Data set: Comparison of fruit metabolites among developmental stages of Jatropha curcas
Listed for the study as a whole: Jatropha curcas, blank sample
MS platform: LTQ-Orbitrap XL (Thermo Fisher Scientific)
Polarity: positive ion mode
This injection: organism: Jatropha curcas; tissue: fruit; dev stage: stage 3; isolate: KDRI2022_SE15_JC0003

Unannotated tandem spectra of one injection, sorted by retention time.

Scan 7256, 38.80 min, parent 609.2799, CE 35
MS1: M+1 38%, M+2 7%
++++ (>60%) | 398.2550 / 448.2323 / 449.2477
+++ (25-60%) | 397.2371 / 578.2408
++ (5-25%) | 195.1390 / 196.2311 / 236.1357 / 365.1951 / 366.2128 / 368.2347 / 369.2214 / 436.1588 / 437.1852
+ (<5%) | 174.1648 / 237.2338 / 349.3033 / 367.0582 / 435.2499 / 577.1639 / 592.2804 / 593.2557

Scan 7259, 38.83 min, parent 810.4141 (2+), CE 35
++++ (>60%) | 736.3986 / 737.0425
+++ (25-60%) | 679.8793 / 680.6410 / 788.1403 / 801.9377 / 1164.4812
++ (5-25%) | 666.1329 / 667.0788 / 722.3140 / 723.1160 / 738.0164 / 789.1231 / 793.4155 / 794.0316 / 994.3816 / 1065.4232 / 1066.4312 / 1165.4979 / 1166.5325 / 1221.5217 / 1222.4259

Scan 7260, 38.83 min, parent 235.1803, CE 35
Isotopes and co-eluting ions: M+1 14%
++++ (>60%) | 86.0700
++ (5-25%) | 87.1176

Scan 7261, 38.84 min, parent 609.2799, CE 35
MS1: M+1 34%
++++ (>60%) | 397.2313 / 398.2156 / 448.2366 / 449.2404
+++ (25-60%) | 578.2495
++ (5-25%) | 195.0392 / 196.0919 / 236.1760 / 365.2962 / 366.2195 / 368.2271 / 369.2672 / 436.2689 / 437.2372 / 577.2267
+ (<5%) | 174.1663 / 237.2039 / 337.1891 / 435.2491 / 581.1605 / 592.2523 / 593.3484

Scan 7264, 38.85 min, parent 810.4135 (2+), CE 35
++++ (>60%) | 736.3772 / 737.0484
+++ (25-60%) | 679.8278 / 680.4716 / 788.1005 / 1164.4447
++ (5-25%) | 666.0412 / 681.4334 / 722.3912 / 723.0113 / 727.7963 / 737.9742 / 788.9328 / 793.1873 / 794.0757 / 801.8158 / 1065.3663 / 1066.4159 / 1165.5172 / 1166.4869 / 1221.4622 / 1222.4978

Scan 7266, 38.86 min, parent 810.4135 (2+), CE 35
++++ (>60%) | 736.5983
+++ (25-60%) | 679.8343 / 680.5404 / 801.7821
++ (5-25%) | 666.0588 / 722.6098 / 737.5291 / 788.1015 / 802.6459 / 1065.4093 / 1164.4341 / 1165.4712 / 1221.5205
+ (<5%) | 681.5903 / 723.4929 / 789.0406 / 793.3793 / 794.0748 / 994.4429 / 1066.3895 / 1166.4553 / 1222.4211

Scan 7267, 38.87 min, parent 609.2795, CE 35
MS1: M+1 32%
++++ (>60%) | 397.2018 / 398.2681 / 448.2382 / 449.2611
+++ (25-60%) | 578.2945
++ (5-25%) | 195.0871 / 196.1440 / 236.2726 / 365.2578 / 366.2743 / 368.1974 / 369.2873 / 436.1665 / 437.1745 / 577.4238 / 592.2995
+ (<5%) | 224.0576 / 237.2958 / 348.2490 / 434.2826 / 435.2518 / 593.2683

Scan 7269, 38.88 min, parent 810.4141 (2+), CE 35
++++ (>60%) | 679.8918 / 736.2881 / 737.0370
+++ (25-60%) | 680.5178 / 722.6645 / 788.0370 / 1164.3883
++ (5-25%) | 308.2432 / 665.7888 / 666.5571 / 727.5861 / 737.8975 / 789.1123 / 793.5706 / 801.8740 / 994.3515 / 1065.3829 / 1066.3962 / 1165.4579 / 1166.5200 / 1221.4998 / 1222.5627

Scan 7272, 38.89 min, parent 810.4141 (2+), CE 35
++++ (>60%) | 736.3325 / 737.1308
+++ (25-60%) | 679.8664 / 680.5624 / 801.9412 / 1164.5107
++ (5-25%) | 666.1248 / 681.5129 / 722.4185 / 723.0246 / 727.7943 / 787.9511 / 788.6125 / 793.2661 / 794.1176 / 994.4444 / 1065.4454 / 1066.4752 / 1165.4796 / 1166.4392 / 1221.5227 / 1222.5444

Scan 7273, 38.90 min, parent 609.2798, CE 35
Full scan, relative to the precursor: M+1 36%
++++ (>60%) | 397.2855 / 398.2482 / 448.2426 / 449.2648
+++ (25-60%) | 578.2455
++ (5-25%) | 195.0748 / 196.1403 / 236.1425 / 365.2313 / 366.2157 / 368.2062 / 369.1585 / 436.1660 / 437.1863 / 577.2556
+ (<5%) | 174.1767 / 224.0647 / 237.1064 / 337.1174 / 381.2067 / 592.1448 / 593.3137

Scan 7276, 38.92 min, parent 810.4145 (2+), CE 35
++++ (>60%) | 680.0904 / 736.4022 / 737.0595
+++ (25-60%) | 1164.4341
++ (5-25%) | 665.8561 / 666.7062 / 681.0244 / 722.3746 / 723.1121 / 727.7272 / 738.0649 / 788.0378 / 789.0913 / 793.6440 / 801.7619 / 994.4638 / 1065.4202 / 1066.4014 / 1165.4745 / 1166.5242 / 1221.4843 / 1222.5103

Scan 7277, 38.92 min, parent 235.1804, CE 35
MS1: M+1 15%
++++ (>60%) | 86.0451
++ (5-25%) | 87.1322

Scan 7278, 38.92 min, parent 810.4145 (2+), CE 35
++++ (>60%) | 736.6041
+++ (25-60%) | 680.0325 / 801.8344
++ (5-25%) | 666.0344 / 681.0859 / 722.6835 / 737.5880 / 787.7687 / 788.5161 / 793.5132 / 802.4773 / 1065.3864 / 1164.4500 / 1165.4583 / 1221.5353
+ (<5%) | 308.2047 / 456.2394 / 723.5927 / 994.3774 / 1066.4083 / 1166.4788 / 1222.4597

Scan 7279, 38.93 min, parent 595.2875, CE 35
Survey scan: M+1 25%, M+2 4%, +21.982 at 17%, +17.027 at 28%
++++ (>60%) | 335.1940
++ (5-25%) | 317.2347 / 559.3337 / 577.1563
+ (<5%) | 243.2254 / 261.2597

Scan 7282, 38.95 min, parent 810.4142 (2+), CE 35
++++ (>60%) | 736.6201
+++ (25-60%) | 679.8403 / 680.4974
++ (5-25%) | 665.8907 / 666.5690 / 722.3695 / 723.0826 / 737.5959 / 787.8103 / 788.5251 / 793.3651 / 801.7479 / 1065.4055 / 1164.3866 / 1165.4440 / 1221.4474
+ (<5%) | 681.6136 / 728.5871 / 994.4617 / 1066.4055 / 1166.5496 / 1222.5111

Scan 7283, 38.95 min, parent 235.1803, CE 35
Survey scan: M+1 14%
++++ (>60%) | 86.0596
++ (5-25%) | 87.0954

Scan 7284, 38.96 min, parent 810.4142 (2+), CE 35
++++ (>60%) | 680.0836 / 736.2973 / 737.0172
+++ (25-60%) | 801.7360 / 1164.4207
++ (5-25%) | 666.0864 / 681.0836 / 722.3359 / 723.0453 / 737.9902 / 787.8218 / 788.6663 / 793.6179 / 802.4719 / 994.4208 / 1065.4478 / 1066.5118 / 1165.4083 / 1166.5088 / 1221.5219 / 1222.5253
+ (<5%) | 727.8168

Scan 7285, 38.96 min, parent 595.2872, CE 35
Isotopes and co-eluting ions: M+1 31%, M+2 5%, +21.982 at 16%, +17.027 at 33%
++++ (>60%) | 335.3214
++ (5-25%) | 559.2390 / 577.0375
+ (<5%) | 243.1926 / 261.2274 / 317.2914

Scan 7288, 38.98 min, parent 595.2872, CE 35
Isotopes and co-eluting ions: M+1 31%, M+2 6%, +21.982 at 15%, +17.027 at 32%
++++ (>60%) | 335.2812
++ (5-25%) | 559.2511 / 577.1496
+ (<5%) | 243.2730 / 261.1139 / 317.3115 / 576.4168

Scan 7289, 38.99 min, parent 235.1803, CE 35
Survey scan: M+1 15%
++++ (>60%) | 86.0627
++ (5-25%) | 87.0509

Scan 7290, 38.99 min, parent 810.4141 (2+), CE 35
++++ (>60%) | 736.8602
+++ (25-60%) | 680.0889 / 802.4697
++ (5-25%) | 666.1892 / 681.0122 / 723.0182 / 788.2028 / 801.7664 / 1065.3826 / 1066.4126 / 1164.4700 / 1165.4601 / 1222.5245
+ (<5%) | 722.3450 / 728.0916 / 736.0247 / 788.9708 / 793.2443 / 793.9627 / 994.3469 / 1166.5250 / 1221.4106

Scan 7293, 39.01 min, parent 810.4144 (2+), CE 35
++++ (>60%) | 736.5573
+++ (25-60%) | 679.7789
++ (5-25%) | 666.0742 / 680.4276 / 681.0792 / 722.3404 / 737.5782 / 787.8267 / 788.5986 / 801.6957 / 1065.3998 / 1164.4988 / 1165.4855 / 1221.5582
+ (<5%) | 722.9468 / 723.5937 / 728.1008 / 793.6960 / 994.3535 / 1066.5537 / 1166.4684 / 1222.4641

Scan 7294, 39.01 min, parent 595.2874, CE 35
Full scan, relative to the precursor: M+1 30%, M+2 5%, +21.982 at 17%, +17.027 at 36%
++++ (>60%) | 335.2284
++ (5-25%) | 559.3068 / 577.1324
+ (<5%) | 243.1869 / 261.2172 / 317.3675 / 576.4863

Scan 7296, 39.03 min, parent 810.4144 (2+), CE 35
++++ (>60%) | 736.6432
+++ (25-60%) | 680.0900 / 801.7990 / 802.5085
++ (5-25%) | 666.1417 / 681.0156 / 722.6863 / 737.5222 / 788.1749 / 789.0692 / 794.0174 / 1065.4133 / 1066.4227 / 1164.4563 / 1165.4935 / 1221.4712 / 1222.5615
+ (<5%) | 666.9339 / 728.0964 / 793.1386 / 994.3594 / 1166.4857

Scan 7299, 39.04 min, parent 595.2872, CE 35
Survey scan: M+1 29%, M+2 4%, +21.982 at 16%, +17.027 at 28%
++++ (>60%) | 335.2647
++ (5-25%) | 559.1216 / 577.1672
+ (<5%) | 261.2559 / 317.3356 / 576.5112

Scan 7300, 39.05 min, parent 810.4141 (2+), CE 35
++++ (>60%) | 736.4067 / 737.0646
+++ (25-60%) | 679.8824 / 680.6703 / 1164.5389
++ (5-25%) | 666.1129 / 722.6836 / 723.5757 / 727.7154 / 738.1141 / 787.8670 / 788.5693 / 793.1119 / 801.8568 / 994.3721 / 1065.4829 / 1066.4558 / 1165.5734 / 1166.5144 / 1221.5222 / 1222.5060
+ (<5%) | 308.2106

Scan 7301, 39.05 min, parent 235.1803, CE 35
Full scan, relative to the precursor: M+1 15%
++++ (>60%) | 86.0445
++ (5-25%) | 87.0284

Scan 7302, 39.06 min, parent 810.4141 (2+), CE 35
++++ (>60%) | 736.6857
+++ (25-60%) | 680.1172 / 801.8573 / 802.4942
++ (5-25%) | 666.1391 / 681.0197 / 722.6841 / 737.5353 / 788.4359 / 1065.4208 / 1066.3231 / 1164.4547 / 1165.4497 / 1166.5510 / 1221.5396 / 1222.4797
+ (<5%) | 728.4501 / 787.8318 / 789.0557 / 793.2739 / 794.0859 / 994.3841

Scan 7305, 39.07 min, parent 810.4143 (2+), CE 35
++++ (>60%) | 680.0502 / 736.3841 / 737.0411
+++ (25-60%) | 788.0933 / 801.8132 / 1164.4988
++ (5-25%) | 665.8259 / 666.4832 / 681.0185 / 722.6555 / 727.6439 / 728.5156 / 738.0217 / 789.0603 / 793.1212 / 793.9980 / 994.3417 / 1065.4705 / 1066.4934 / 1165.5205 / 1221.5542 / 1222.5356

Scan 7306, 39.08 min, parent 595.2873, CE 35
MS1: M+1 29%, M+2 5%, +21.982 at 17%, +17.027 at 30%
++++ (>60%) | 335.2258
++ (5-25%) | 559.1019 / 577.1116
+ (<5%) | 243.2391 / 261.1883 / 317.2840 / 576.5008
